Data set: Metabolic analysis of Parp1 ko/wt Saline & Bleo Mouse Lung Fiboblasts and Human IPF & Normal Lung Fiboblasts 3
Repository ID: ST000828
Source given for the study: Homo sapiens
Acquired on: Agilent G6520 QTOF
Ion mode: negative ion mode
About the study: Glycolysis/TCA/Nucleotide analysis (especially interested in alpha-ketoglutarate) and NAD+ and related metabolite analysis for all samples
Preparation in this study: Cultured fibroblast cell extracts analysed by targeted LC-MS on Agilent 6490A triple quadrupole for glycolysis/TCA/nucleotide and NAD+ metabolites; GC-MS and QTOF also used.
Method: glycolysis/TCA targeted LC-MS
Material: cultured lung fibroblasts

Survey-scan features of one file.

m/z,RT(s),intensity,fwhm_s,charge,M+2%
279.162,1810,5.6e2,26,-,-
174.989,1811,8.5e2,12,-,-
209.069,1811,7.7e2,15,-,-
242.214,1811,7.3e2,6,-,-
211.064,1811,6.6e2,33,-,-
999.025,1811,6.3e2,16,-,-
152.933,1811,6.2e2,24,-,-
345.085,1812,9.3e2,4,-,-
347.007,1812,6.4e2,16,-,-
322.964,1812,5.0e2,17,-,-
116.071,1813,5.4e2,13,-,-
897.010,1814,7.8e2,22,-,-
935.959,1814,7.2e2,9,-,-
209.933,1814,6.8e2,13,-,-
150.933,1815,8.0e2,10,-,-
757.978,1816,7.5e2,64,-,-
897.023,1816,7.3e2,23,-,-
1006.977,1816,6.3e2,110,-,-
969.000,1816,5.9e2,38,-,-
593.978,1816,5.3e2,54,-,-
1080.009,1816,5.3e2,61,-,-
177.035,1817,9.6e2,12,-,-
129.090,1817,8.1e2,79,-,-
357.929,1817,7.8e2,36,-,-
796.025,1817,7.3e2,16,-,-
425.086,1817,5.2e2,9,-,-
297.148,1819,6.1e2,9,-,-
994.031,1819,6.0e2,34,-,-
121.033,1820,9.1e2,29,-,-
449.100,1820,6.8e2,4,-,-
330.918,1821,6.8e2,26,-,-
286.911,1822,9.6e2,63,-,-
796.018,1822,6.5e2,8,-,-
487.295,1822,5.2e2,48,-,-
262.059,1823,8.4e2,24,-,-
271.086,1823,8.2e2,21,-,-
316.061,1823,6.1e2,61,-,-
174.991,1824,6.8e2,5,-,-
299.003,1824,6.6e2,8,-,-
211.063,1825,7.4e2,21,-,-
